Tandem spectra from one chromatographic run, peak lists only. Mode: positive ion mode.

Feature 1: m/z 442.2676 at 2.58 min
50-100%: [229.1553 215.1345 86.0996 336.1876 213.1227 442.2611 185.1645]
20-50%: [175.1176 242.1422 380.1812 258.1411 159.0607 244.1600 315.1627 197.1315 165.1030 227.0988 439.7154]

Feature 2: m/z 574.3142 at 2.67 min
50-100%: [574.3134]
20-50%: [571.3120 143.1187 229.1538 572.2759 572.8082 572.3358 217.1343]
5-20%: [136.0778 269.1032 173.0937 231.0994 571.3594 213.1315 527.0112 571.7996 172.1097 201.1217]

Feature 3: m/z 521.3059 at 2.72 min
50-100%: [521.3091]
20-50%: [429.2447 385.7228 169.1321 185.1283 86.0978 429.7491]
5-20%: [272.1586 157.1318 197.1268 512.2978 132.1050 386.2321 136.0759 512.8004 519.2592 159.0907 200.1405]

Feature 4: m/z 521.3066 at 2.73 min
50-100%: [521.3060]
20-50%: [429.2448 185.1299 385.7285]
5-20%: [512.3007 429.7492 272.1572 386.2307 157.1349 86.0977 519.2838 518.2697 512.7996 185.0922 513.3010 175.1190 197.1265 519.2460]

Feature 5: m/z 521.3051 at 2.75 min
50-100%: [521.3057]
20-50%: [429.2451 185.1270 385.7236]
5-20%: [272.1587 512.8009 512.2988 86.0990 519.2650 518.2673 429.7484 169.1365 157.1344 116.0725 420.2393 175.1195 136.0789 158.0945]

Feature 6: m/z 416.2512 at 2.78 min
50-100%: [86.0985 175.1199 407.2471 401.2835 189.0829 161.0893 116.0704]
20-50%: [288.2091 229.1500 143.0830 271.1739 286.1431 243.1388 203.1103 199.1789 215.1397 197.1261]
5-20%: [372.7165]

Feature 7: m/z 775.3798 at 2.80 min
50-100%: [775.3809 186.1240]
20-50%: [214.1175]
5-20%: [187.1253 666.3435 327.1977 420.2008 169.0975 248.1417 243.1303 86.0998 412.1467 693.9849 215.1385 147.1114 215.1177 301.1226 429.1714]

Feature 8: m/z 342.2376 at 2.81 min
50-100%: [342.2363 229.1530]
20-50%: [211.1417]
5-20%: [213.1615 227.1740 86.0980 185.1667 183.1485]
0-5%: [230.1568 340.1743 214.1626 199.1743 121.0876 328.1809 340.6833 212.1458 138.0680 207.0791]

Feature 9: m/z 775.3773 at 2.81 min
50-100%: [775.3839 186.1222]
20-50%: [214.1183]
5-20%: [327.2006 187.1295 169.1012 86.0980 283.1040 244.0994 301.1152 519.2789 328.2061 305.1802 540.2053 369.1771 666.3611 420.2123 127.0869]

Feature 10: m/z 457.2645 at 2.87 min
50-100%: [215.1387 455.2333 86.0989 213.1262 457.2613 136.0749]
20-50%: [342.2016 243.1335 116.0747 216.1431 132.1017 217.1186 229.1527 454.7252 187.1446 157.1294 213.1586 200.1174]

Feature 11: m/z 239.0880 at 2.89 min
50-100%: [239.0876]
5-20%: [151.8535 230.0898 213.0068 222.7725 123.1139 152.0663 152.1014 189.1075 145.0959 221.2215 233.0946 131.0681 214.9671 234.0475 132.0810 165.1003 222.1133]

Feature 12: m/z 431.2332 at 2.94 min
50-100%: [120.0799 431.2358]
20-50%: [143.1193 169.0988 316.1648 215.1382 86.0975 300.1528 263.1389 429.2172 231.1666]
5-20%: [201.1071 300.1969 98.0614 185.1266 262.1219 141.0973 428.6978]

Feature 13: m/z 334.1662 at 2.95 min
50-100%: [334.1654 240.1577 288.1611 222.1513]
20-50%: [171.1120 166.0864 143.1178]
5-20%: [120.0825 326.1784 129.1010 177.1297 331.8458 144.0779 185.1372 293.1984 270.1449 283.7707 178.1358]

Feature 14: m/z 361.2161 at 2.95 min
50-100%: [86.0983 197.1275]
20-50%: [251.1514 352.2117 245.1302 225.1205 215.1360]
5-20%: [146.1169 235.1206 197.0957 160.1325 234.1319 110.0700 359.1842 229.1604 296.7072 146.0631 189.1203]

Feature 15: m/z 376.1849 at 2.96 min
50-100%: [376.1833]
20-50%: [136.0742]
5-20%: [279.1322 86.0979 146.1199 374.2213 199.1805 120.0826 233.1256 202.1221 235.1225 373.7459 356.2000 374.1427 129.1032 320.1722 174.1346 147.1195]

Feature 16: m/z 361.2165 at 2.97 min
50-100%: [86.0986]
20-50%: [183.0902 251.1500 338.2153 352.2113 197.1268 215.1198 215.1357]
5-20%: [201.1242 229.1281 249.1633 333.8117 119.0566 245.1239 263.1425 194.0950 271.2108 209.9870]

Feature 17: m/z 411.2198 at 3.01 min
50-100%: [411.2209 120.0805 233.1641]
20-50%: [86.0985 375.2028 261.1607]
5-20%: [129.1014 173.1276 409.2369 244.1278 409.1829 116.0724 339.2237 159.0952 130.0880 132.1043 171.0645 121.0865]

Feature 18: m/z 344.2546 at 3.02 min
50-100%: [185.1656 213.1593]
20-50%: [116.0722 86.0975 342.2090 214.1621 136.0756 342.2477 185.1309 159.0881 283.3333]
5-20%: [276.1668 295.0773 311.2913 215.1292 227.1408 110.0706 307.1454]

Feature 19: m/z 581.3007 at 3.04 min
50-100%: [581.2989 522.7639 265.1535 120.0818]
20-50%: [225.1706 449.2262 385.2129 523.2611]
5-20%: [572.7890 579.3069 449.7378 578.3250 101.0742 118.0853 215.1373 270.1875 501.2719 579.2687]

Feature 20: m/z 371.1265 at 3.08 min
50-100%: [166.0866]
20-50%: [291.1687 148.0757]
5-20%: [140.0718 273.1555 167.0910 84.0461 136.0748]
0-5%: [228.0348 141.0712 227.1687 292.1683 138.0913 107.0566 133.1055 182.9084 162.0657 110.0688]

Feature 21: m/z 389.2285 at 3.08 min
50-100%: [120.0830 389.2243]
20-50%: [148.0757 191.1232 291.1670 166.0734 86.0987 313.1625 387.7239 136.0760 247.1431 219.1124 199.1804 289.1742 213.1151 149.0294]
5-20%: [129.1052 173.1329]

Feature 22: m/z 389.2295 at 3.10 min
50-100%: [120.0809]
20-50%: [389.2341 129.1011 86.0983 387.1920]
5-20%: [260.1971 185.1687 143.1174 183.1070 159.0901 291.1609 147.1153 192.1145 130.0793 313.1533 374.2090 266.1275 271.0946]

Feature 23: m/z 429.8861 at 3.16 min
50-100%: [120.0801]
20-50%: [216.1257 394.7132 427.2297 86.1002 121.0860]
5-20%: [427.9076 329.1244 182.0791 102.0533 302.1538 167.0923 139.0876 212.1052 136.0777 428.2083 206.0866 420.2109]

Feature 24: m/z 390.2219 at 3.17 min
50-100%: [390.2216 104.0540]
20-50%: [313.1450 147.1100 86.0991 169.1353 217.1355 159.0831 130.0618 291.1646 371.1190 158.0936 295.1443 245.1315]
5-20%: [120.0817 309.1387 143.1193 219.1146]

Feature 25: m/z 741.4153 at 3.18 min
50-100%: [741.4120 415.2166]
5-20%: [302.1267 738.3927 155.0796 738.8842 739.0547 416.2160 737.4235 226.1213 227.1080 228.1390 185.0546 284.1226 201.1305 325.1863 217.1371 738.3566]

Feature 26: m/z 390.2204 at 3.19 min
50-100%: [390.2155]
20-50%: [217.1432 245.1285 338.1871 86.0982 157.1349 168.1055 84.0810 388.1789 116.0666 291.1665 366.2258 147.1145 215.1362]
5-20%: [350.1337 233.1636 201.1285 246.0608]

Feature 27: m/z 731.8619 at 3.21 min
50-100%: [731.8702 136.0773]
20-50%: [584.7888 729.8798 312.1527 292.1192 249.1600 221.1326 204.0878 256.0992]
5-20%: [247.1047 713.3179 218.1309 729.3685 729.4345 534.2496 116.0658 136.8391]

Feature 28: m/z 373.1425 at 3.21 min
50-100%: [293.1850 168.1011 166.0862]
20-50%: [120.0849 291.1640 86.1004 275.1712 148.0722 294.1871 373.1403]
5-20%: [150.0915 217.1369 118.0890 159.0832 205.0897 216.1154 157.0952 199.1813]

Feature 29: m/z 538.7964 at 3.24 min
50-100%: [432.7224]
20-50%: [433.2240 213.1598]
5-20%: [538.7996 86.0993 185.1646 213.1234 498.4918 433.7232 120.0771 535.7794 537.2504 507.4920 536.2922 233.1298 228.1398 243.1374 479.2391]

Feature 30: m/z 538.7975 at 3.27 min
50-100%: [432.7199]
20-50%: [433.2250 213.1228 120.0821]
5-20%: [536.3049 326.2039 175.1197 261.1183 136.0700 229.1547 233.1269 225.1107 510.0057 86.0956 502.4351 128.0790 203.0718 403.2380]

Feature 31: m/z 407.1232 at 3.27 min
50-100%: [325.1517]
20-50%: [202.0846 326.1559]
5-20%: [86.0989 339.2219 128.1052 120.0795 158.0971 287.1968 159.0894 146.0570 110.0720 388.1919 274.1165 291.2018 277.1185 360.1669 168.0854]

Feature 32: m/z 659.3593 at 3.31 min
50-100%: [659.3586]
20-50%: [657.3737 242.1471]
5-20%: [657.3187 86.0984 398.2019 197.1028 580.8096 172.1157 255.1439 197.1280 369.7010 531.7328 200.1418 545.1886 129.1047 244.0965 419.9584]

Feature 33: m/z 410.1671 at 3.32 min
50-100%: [410.1731]
20-50%: [120.0819]
5-20%: [86.0971 202.0850 147.1163 339.2261 313.1097 351.6798 326.1553 87.0561 136.0835 325.1453 357.2396 316.1385 135.0864 295.1169 390.8626 322.8653]

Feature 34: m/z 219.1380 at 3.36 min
50-100%: [219.1407]
20-50%: [177.0899]
5-20%: [121.0699 131.0429 176.9668 178.9839 120.0198 173.0840 160.1180 178.0982 177.0036 113.9682 158.0657 159.0319 183.0167 200.0625 135.0798 191.1153]

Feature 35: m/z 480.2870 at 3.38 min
50-100%: [227.1745 199.1797 86.0985]
20-50%: [155.0834 477.8064 477.3092 284.1228 364.2234]
5-20%: [340.2583 478.3122 256.1317 364.7193 480.2805 200.1842 228.1768 397.2108 213.1592 307.6811]

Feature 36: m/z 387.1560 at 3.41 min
50-100%: [180.1016]
20-50%: [305.1837 303.1687]
5-20%: [181.1038 304.1727 126.0921]
0-5%: [120.0796 138.0905 121.0858 306.1921 116.0726 124.0780 385.1604 162.0958]

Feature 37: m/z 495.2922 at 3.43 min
50-100%: [120.0819 495.2941]
20-50%: [219.1482 247.1446 493.2577 86.0989]
5-20%: [492.2339 215.1375 136.0738 229.1555 201.1197 388.7202 445.7581 288.2039 361.1797 129.1020 271.1779 357.1799]

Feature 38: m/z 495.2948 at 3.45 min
50-100%: [495.2939]
20-50%: [120.0816 493.2457 219.1479 492.2370 86.0980 247.1471 175.1220]
5-20%: [490.7537 136.0786 360.2303 230.1057 187.1450 263.1373 229.1508 348.1822 270.1774 220.1540]

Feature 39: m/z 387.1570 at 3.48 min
50-100%: [180.0999]
20-50%: [305.1838]
5-20%: [303.1692 134.0989 229.1573 181.1054 306.1927 120.0795 385.2110 385.1744 186.1232 218.1559 311.1273 270.2379 382.2276]
0-5%: [132.1028 145.0571 286.1687]

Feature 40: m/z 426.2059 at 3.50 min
50-100%: [180.1012 305.1865]
20-50%: [424.1847]
5-20%: [181.1028 116.0692 218.0924 424.2448 382.1872 126.0917 357.2083 237.1284 306.1865 415.7359 159.0943 84.0841 218.1688 180.0624 382.1168]

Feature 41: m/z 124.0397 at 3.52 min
50-100%: [124.0404]
0-5%: [84.9650]

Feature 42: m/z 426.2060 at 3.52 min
50-100%: [180.1026 305.1852]
20-50%: [424.1862]
5-20%: [389.2687 424.2438 171.0747 138.0919 221.1011 367.2357 368.7991 86.0980 159.0840 181.1033 123.0827 162.0229 180.0638 355.1475 135.9212]

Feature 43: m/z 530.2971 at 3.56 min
50-100%: [229.1539 530.2924]
20-50%: [129.1018 415.2121 110.0712 169.1315 528.2688]
5-20%: [527.2499 86.0983 314.2121 436.2659 116.0723 155.0821 171.1112 215.1409 173.1237 300.1856 515.1888]

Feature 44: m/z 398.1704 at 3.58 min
50-100%: [227.1166 398.1685]
20-50%: [255.1119 213.1216 283.1062]
5-20%: [136.0775 256.1190 116.0710 228.1157 158.0495 129.9719 129.0750 263.1230 201.0275 284.2112 311.1000 317.1508 139.1109]

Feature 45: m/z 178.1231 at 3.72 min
50-100%: [178.1198]
20-50%: [119.0504]
5-20%: [150.0140 135.9473]

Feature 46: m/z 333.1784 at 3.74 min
50-100%: [333.1760 236.1293]
20-50%: [110.1055 276.0659 331.1896 331.1383 331.2651 161.1374 290.1434]
5-20%: [159.0798 131.0843 330.9798 129.0987 239.9510 254.9469 223.1136 193.0983 274.0703]

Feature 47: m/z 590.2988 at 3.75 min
50-100%: [213.1223 590.2930]
20-50%: [86.0977 588.3438 120.0812]
5-20%: [511.2822 279.2236 588.2903 291.1364 129.1049 546.3007 479.2328 203.1225 330.1384 360.1909 588.7969 181.1338 328.1914]

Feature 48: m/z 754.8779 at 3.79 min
50-100%: [754.8823]
20-50%: [751.4050 753.3631 333.1822 159.0899 751.3466 365.2133 130.0860 746.3962]
5-20%: [136.0753 298.1131 609.3665 752.3647 751.8471 541.7662 129.1001 556.9087 402.6768]

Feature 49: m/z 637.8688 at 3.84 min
50-100%: [637.8691]
20-50%: [227.1741 425.3104]
5-20%: [636.3312 635.2849 199.1790 635.3685 635.8215 326.2382 86.0978 635.8769 524.7808 634.8675 588.3676 634.2974 228.1354 200.1824 199.1451]

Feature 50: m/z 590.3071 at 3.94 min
50-100%: [213.1227]
20-50%: [99.0296 231.1081 261.1523]
5-20%: [86.0991 403.7513 495.2480 247.0326 251.1385 136.0737 208.1540 443.1397 512.7095 587.8171 134.0683 199.0947 205.1356 215.1373]

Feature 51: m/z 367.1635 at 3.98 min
50-100%: [367.1600 270.1084]
5-20%: [172.1109 365.2003 241.0361 365.1680 337.2114 337.1402 262.0828 247.0902 196.1012 330.2202 326.1338 147.0798 255.1706 159.1207 181.1035 182.1044]

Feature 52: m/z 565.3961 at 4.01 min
50-100%: [565.3959]
5-20%: [175.1195]
0-5%: [86.0981 201.1221 496.4183 295.1173 499.2880 235.1333 180.0543 183.1423 341.1592 563.7815 562.3574 143.0363 191.1223 326.1659 393.2598 536.6099]

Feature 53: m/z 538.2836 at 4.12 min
50-100%: [538.2776 148.0056]
20-50%: [502.2680 484.2430]
5-20%: [535.3705 147.1113 520.2691 413.2679 536.2644 503.2644 498.4909 150.0601 395.2497 501.3657 442.1925 507.4872 519.3727 420.1496]

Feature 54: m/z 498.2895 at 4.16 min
50-100%: [213.1216]
20-50%: [498.2877 214.1268 184.0725 312.1946 120.0788 480.2777 157.1392]
5-20%: [277.2114 481.2928 462.2841 475.1687 126.0221 178.0900 496.3163 115.0607 223.1323 291.1168]

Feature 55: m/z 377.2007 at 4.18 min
50-100%: [277.2162]
20-50%: [295.2287 179.1439 278.2167 117.0682 161.1310]
5-20%: [375.2199 189.1158 135.0806 295.1577 335.1214 366.2356 99.0793 151.1193 227.1318 86.0982 232.9957 359.2174]

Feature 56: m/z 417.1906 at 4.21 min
50-100%: [319.2230]
20-50%: [399.1809 417.1920 320.2249]
5-20%: [210.1178 301.2103 335.2148 86.0983 317.2086 415.2545 400.1614 133.0911 415.2137 271.1360 279.1189 125.0935 154.1135 130.0867]

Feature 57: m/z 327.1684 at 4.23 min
50-100%: [327.1685]
20-50%: [202.0830]
5-20%: [311.2960 174.0746 268.0585 109.0662 325.2103 317.1562 288.3003 230.0671 203.0871 253.1538 86.0959 281.1557 121.0640 244.9198 254.0624 273.9858]

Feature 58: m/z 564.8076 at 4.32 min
50-100%: [564.8099]
20-50%: [120.0815 86.0993 233.1665]
5-20%: [159.0933 387.0929 547.7805 447.2728 516.7364 561.3405 120.0583 215.1320 403.6729 449.1741 491.1979 196.1529 232.1232 116.0731]

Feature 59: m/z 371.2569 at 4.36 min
50-100%: [371.2556]
20-50%: [355.2643 353.2407]
5-20%: [91.0538 330.1335 369.1866 369.2373 253.1978 145.0983 118.9896 197.1308 126.1275 225.1637 353.1886 132.1041 163.1483 186.1409 251.1342]

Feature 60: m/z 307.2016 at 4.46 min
50-100%: [182.1183 122.0956]
20-50%: [183.1185 164.1110 180.1018 233.1328]
5-20%: [289.1877 247.1790 263.2423 273.1904 212.0041 287.1543 224.0940 109.0606 209.0574 250.0681 290.1922 221.1984]

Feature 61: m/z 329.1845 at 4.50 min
50-100%: [329.1808]
20-50%: [265.2523 159.1180]
5-20%: [291.1909 311.2967 110.1094 159.0679 283.1636 161.1357 243.1394 179.1063 245.1508 263.2902 305.0092 198.0868 310.1493 238.2249 256.1376]

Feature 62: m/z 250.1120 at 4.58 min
50-100%: [250.1106 182.0474 203.1440]
20-50%: [165.0230]
5-20%: [161.0968 183.0531 83.0550 175.1130 248.1585 163.1184 160.0813 204.1598 191.1037 200.0991 231.1142 157.0595 215.0707 231.1351]

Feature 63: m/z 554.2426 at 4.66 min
50-100%: [554.2452]
5-20%: [89.0611 536.2371 518.2194 243.1507 537.2387]
0-5%: [133.0876 552.3511 225.1102 500.2184 551.6570 284.0481 495.7092 551.7477 131.0589 519.2249 221.1400 232.1253]

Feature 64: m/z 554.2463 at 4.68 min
50-100%: [554.2481]
5-20%: [518.2266 536.2335 500.2217 89.0600 519.2354 538.2903 537.2709 538.7924 240.0703 547.0364 136.0765 180.1015 269.1651 331.1985 429.5116 382.1189 148.0073]

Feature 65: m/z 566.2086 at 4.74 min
50-100%: [543.1953]
20-50%: [445.2230 427.2105]
5-20%: [463.2392 544.2042 525.1826 564.3250 428.2126 355.2614 446.2276 409.2091 527.1786 447.2388 563.3243 547.1965 546.2050]
0-5%: [526.1866 86.0986]

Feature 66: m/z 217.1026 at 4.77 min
50-100%: [217.1032]
5-20%: [135.0466 203.1545 199.0685]

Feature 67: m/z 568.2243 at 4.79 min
50-100%: [545.2090 527.1957]
20-50%: [411.2194 429.2304 447.2406]
5-20%: [546.2132 393.2094 528.2051 412.2225 465.2480 430.2333 543.1904 394.2122 445.2282 509.1964 448.2437 547.2036]
0-5%: [427.2133]

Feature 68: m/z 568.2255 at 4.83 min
50-100%: [545.2098 527.1985]
20-50%: [411.2208 429.2328 546.2129]
5-20%: [447.2405 393.2099 412.2225 528.2004 547.2068 430.2326 509.1912 465.2554 529.1937 394.2116 448.2475]
0-5%: [355.2596 491.1727]

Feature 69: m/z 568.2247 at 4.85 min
50-100%: [545.2095]
20-50%: [527.1969 411.2195 429.2325 447.2422 546.2100]
5-20%: [412.2257 528.2026 509.1881 393.2115 547.2115 430.2353 465.2549 529.1987 448.2468 491.1762]
0-5%: [355.2635 394.2080]

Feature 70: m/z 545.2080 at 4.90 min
50-100%: [545.2067 429.2977 393.2083 411.2144]
20-50%: [498.4894 527.1960 447.2359 412.2175 409.1817 429.2285 498.9998 528.2028]
5-20%: [435.2739 507.4840 410.1920 213.1595 466.2498 543.1661]

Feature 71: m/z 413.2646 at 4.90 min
50-100%: [413.2661]
5-20%: [311.1772]
0-5%: [259.1639 411.0337 195.1328 135.1005 145.0638 361.2323 393.2078 411.1248 86.0975 131.0848 411.2715 213.0874 395.2538 134.1116 223.1474 398.2148]

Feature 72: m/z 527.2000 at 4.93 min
50-100%: [429.2324 527.1981 411.2198 413.2664 447.2382 355.2659]
20-50%: [393.2163 415.3123 414.2708 465.2518 133.0847]
5-20%: [509.1806 478.2198 170.0825 376.1991 435.1703 412.2224 430.2393]

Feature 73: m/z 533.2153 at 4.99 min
50-100%: [533.2123]
20-50%: [142.9378]
5-20%: [435.2477 417.2260 249.1561 429.2304 483.2654 413.2629 515.1918 531.2980 355.2701 530.3140 357.0525 518.3120 509.2531 524.9673 412.2211 129.0984]

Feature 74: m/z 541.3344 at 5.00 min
50-100%: [355.2603 373.2736 391.2829]
20-50%: [527.2042 507.4890 356.2715 159.1126 235.1716 337.2522 374.2699 319.2401 411.2166]
5-20%: [129.1025 173.1350 227.1810 358.2769 541.3413 506.7200]

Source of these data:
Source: Mus musculus
Instrument: maXis
Study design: Mouse liver samples from models of steatohepatitis progressing to hepatocellular carcinoma (MUP-uPA diet model and STAM model) with different immune-deficient genotypes. Metabolomics compares genotypes against wild type.
Preparation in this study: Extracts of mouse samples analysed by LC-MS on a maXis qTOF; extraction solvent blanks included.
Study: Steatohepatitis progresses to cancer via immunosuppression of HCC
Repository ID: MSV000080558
